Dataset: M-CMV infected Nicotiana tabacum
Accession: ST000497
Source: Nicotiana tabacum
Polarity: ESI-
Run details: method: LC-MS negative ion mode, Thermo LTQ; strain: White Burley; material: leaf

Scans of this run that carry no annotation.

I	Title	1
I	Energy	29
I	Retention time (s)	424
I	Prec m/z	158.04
96.91 | 0.01
110.85 | 0.01
112.96 | 0.03
115.04 | 0.01
138.82 | 0.02
140.90 | 0.01
157.96 | 1.00
//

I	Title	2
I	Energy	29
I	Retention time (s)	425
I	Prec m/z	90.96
89.04 | 0.02
90.77 | 1.00
//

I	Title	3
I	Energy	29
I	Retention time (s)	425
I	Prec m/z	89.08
58.90 | 0.01
88.78 | 1.00
//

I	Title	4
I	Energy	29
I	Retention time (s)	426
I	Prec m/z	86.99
85.69 | 0.09
86.70 | 1.00
//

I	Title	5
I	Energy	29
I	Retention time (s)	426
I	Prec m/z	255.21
110.81 | 0.08
129.95 | 0.09
142.84 | 0.05
157.20 | 0.08
180.12 | 0.05
181.98 | 0.06
183.13 | 0.08
192.03 | 0.08
193.13 | 0.08
197.02 | 0.06
211.02 | 0.11
212.00 | 0.06
214.80 | 0.23
225.16 | 0.12
232.26 | 0.46
233.13 | 0.13
237.14 | 0.63
238.30 | 0.22
240.76 | 0.08
241.89 | 0.30
244.98 | 0.14
255.23 | 1.00
//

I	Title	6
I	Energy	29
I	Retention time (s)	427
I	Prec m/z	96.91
52.71 | 0.03
96.72 | 1.00
//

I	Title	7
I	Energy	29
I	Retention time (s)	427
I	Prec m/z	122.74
58.89 | 0.03
59.60 | 0.02
77.88 | 0.06
79.88 | 0.01
93.66 | 0.04
103.01 | 0.01
104.18 | 0.03
105.02 | 0.08
122.95 | 1.00
//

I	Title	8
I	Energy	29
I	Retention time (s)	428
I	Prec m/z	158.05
112.91 | 0.03
128.99 | 0.01
138.74 | 0.02
158.07 | 1.00
//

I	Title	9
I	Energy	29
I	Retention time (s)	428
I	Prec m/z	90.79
58.89 | 0.01
88.68 | 0.01
90.73 | 1.00
//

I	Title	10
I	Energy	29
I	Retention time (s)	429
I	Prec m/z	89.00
58.92 | 0.01
60.91 | 0.01
70.90 | 0.01
88.77 | 1.00
//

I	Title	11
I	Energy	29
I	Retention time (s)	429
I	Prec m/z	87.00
85.86 | 0.11
86.87 | 1.00
//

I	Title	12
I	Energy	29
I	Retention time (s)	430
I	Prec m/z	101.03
81.77 | 0.02
82.88 | 0.01
83.96 | 0.01
100.79 | 1.00
//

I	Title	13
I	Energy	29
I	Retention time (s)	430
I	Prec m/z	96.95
52.72 | 0.03
96.73 | 1.00
//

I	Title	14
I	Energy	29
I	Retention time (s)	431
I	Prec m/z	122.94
58.66 | 0.02
59.65 | 0.05
77.79 | 0.03
78.81 | 0.04
92.67 | 0.02
93.96 | 0.05
94.80 | 0.04
103.80 | 0.09
105.01 | 0.06
122.98 | 1.00
//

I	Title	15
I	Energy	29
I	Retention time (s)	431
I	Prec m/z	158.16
111.00 | 0.01
112.91 | 0.02
138.87 | 0.02
141.01 | 0.02
158.04 | 1.00
//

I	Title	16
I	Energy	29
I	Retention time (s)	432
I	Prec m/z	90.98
89.01 | 0.02
90.75 | 1.00
//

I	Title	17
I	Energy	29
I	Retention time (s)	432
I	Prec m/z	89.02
87.81 | 0.08
88.68 | 1.00
//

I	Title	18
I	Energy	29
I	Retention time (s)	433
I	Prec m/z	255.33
180.87 | 0.01
189.93 | 0.02
193.10 | 0.06
209.13 | 0.03
211.22 | 0.09
212.97 | 0.05
222.73 | 0.02
226.05 | 0.03
233.85 | 0.04
236.38 | 0.09
237.16 | 0.27
238.25 | 0.05
240.75 | 0.03
241.98 | 0.07
242.69 | 0.01
245.73 | 0.08
246.76 | 0.04
255.22 | 1.00
//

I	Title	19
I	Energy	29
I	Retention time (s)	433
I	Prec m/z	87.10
85.70 | 0.06
86.63 | 1.00
//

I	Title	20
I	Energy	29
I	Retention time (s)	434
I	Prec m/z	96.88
52.62 | 0.03
96.57 | 1.00
//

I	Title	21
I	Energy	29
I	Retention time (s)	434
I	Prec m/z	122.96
59.75 | 0.03
75.90 | 0.01
77.88 | 0.06
79.63 | 0.05
92.91 | 0.01
102.01 | 0.01
103.84 | 0.04
104.84 | 0.10
108.02 | 0.02
122.85 | 1.00
//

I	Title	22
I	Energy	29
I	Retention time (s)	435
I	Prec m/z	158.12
112.89 | 0.03
139.01 | 0.02
139.96 | 0.01
141.05 | 0.01
157.98 | 1.00
//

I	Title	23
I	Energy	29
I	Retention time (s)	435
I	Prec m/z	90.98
88.96 | 0.01
90.72 | 1.00
//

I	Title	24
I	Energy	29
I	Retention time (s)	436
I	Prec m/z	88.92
87.81 | 0.09
88.77 | 1.00
//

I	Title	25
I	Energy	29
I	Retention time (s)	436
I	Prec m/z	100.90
73.91 | 0.01
81.83 | 0.02
82.87 | 0.01
100.71 | 1.00
//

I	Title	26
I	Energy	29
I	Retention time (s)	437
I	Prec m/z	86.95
85.76 | 0.11
86.70 | 1.00
//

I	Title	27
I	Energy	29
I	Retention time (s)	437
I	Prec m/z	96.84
52.76 | 0.03
96.73 | 1.00
//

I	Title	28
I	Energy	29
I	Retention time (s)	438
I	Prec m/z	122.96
61.67 | 0.04
77.76 | 0.03
79.21 | 0.06
92.89 | 0.03
101.89 | 0.01
103.61 | 0.08
104.70 | 0.10
105.87 | 0.03
122.76 | 1.00
//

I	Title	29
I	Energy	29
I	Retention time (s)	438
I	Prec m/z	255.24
140.76 | 0.03
182.14 | 0.03
192.11 | 0.01
208.05 | 0.06
210.09 | 0.03
210.94 | 0.15
212.13 | 0.03
214.98 | 0.02
225.02 | 0.09
226.01 | 0.04
229.06 | 0.10
230.97 | 0.08
231.71 | 0.01
235.03 | 0.02
236.05 | 0.06
236.94 | 0.18
237.99 | 0.02
239.00 | 0.03
240.96 | 0.01
241.92 | 0.11
245.48 | 0.05
255.23 | 1.00
//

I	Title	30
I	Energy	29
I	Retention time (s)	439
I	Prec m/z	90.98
58.97 | 0.01
88.65 | 0.03
90.73 | 1.00
//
